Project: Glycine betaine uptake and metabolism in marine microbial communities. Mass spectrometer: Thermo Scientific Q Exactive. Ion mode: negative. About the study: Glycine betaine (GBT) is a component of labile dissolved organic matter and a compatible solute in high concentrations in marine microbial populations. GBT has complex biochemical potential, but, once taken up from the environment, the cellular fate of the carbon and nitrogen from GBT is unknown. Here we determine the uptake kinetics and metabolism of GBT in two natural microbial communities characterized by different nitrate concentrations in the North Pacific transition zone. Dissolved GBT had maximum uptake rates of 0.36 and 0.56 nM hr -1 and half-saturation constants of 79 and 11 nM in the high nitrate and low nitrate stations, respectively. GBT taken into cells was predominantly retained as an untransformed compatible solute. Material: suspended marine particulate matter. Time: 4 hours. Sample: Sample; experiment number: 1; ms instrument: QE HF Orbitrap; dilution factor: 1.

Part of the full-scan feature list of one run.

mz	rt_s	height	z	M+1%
144.0558	1089	1.6e5	-	-
161.0460	1089	1.5e5	-	-
146.0715	1089	1.5e5	-	-
166.0536	1089	9.2e4	-	-
148.0507	1090	6.7e5	-	-
121.0509	1090	5.5e5	-	-
68.0130	1090	5.3e5	-	-
163.0618	1090	5.2e5	-	-
157.0512	1090	4.6e5	-	-
171.0669	1090	4.4e5	-	-
159.0668	1090	4.2e5	-	-
134.0351	1090	4.2e5	-	-
95.0239	1090	3.0e5	-	-
90.0086	1090	2.3e5	-	-
93.0082	1090	2.1e5	-	-
137.0347	1090	1.6e5	-	-
119.0241	1090	1.5e5	-	-
214.9334	1090	1.5e5	-	-
96.0080	1090	1.3e5	-	-
184.9374	1091	1.9e5	-	-
256.9468	1092	1.6e5	-	-
189.0776	1093	2.4e5	-	-
61.0169	1094	2.5e5	-	-
241.9229	1097	1.5e5	-	-
274.9094	1097	1.0e5	-	-
80.0105	1098	1.2e5	-	-
192.9718	1099	1.6e5	-	-
227.9950	1100	1.9e5	-	-
129.0911	1100	1.2e5	-	-
199.1698	1100	1.0e5	-	-
133.9842	1102	2.8e5	-	-
339.9045	1102	1.6e5	-	-
265.9105	1104	1.5e5	-	-
173.0460	1104	1.4e5	-	-
138.0187	1104	1.3e5	-	-
133.0398	1104	1.3e5	-	-
61.9983	1105	2.6e5	-	-
171.1383	1105	1.3e5	-	-
191.0933	1105	1.0e5	-	-
61.0273	1106	2.5e5	-	-
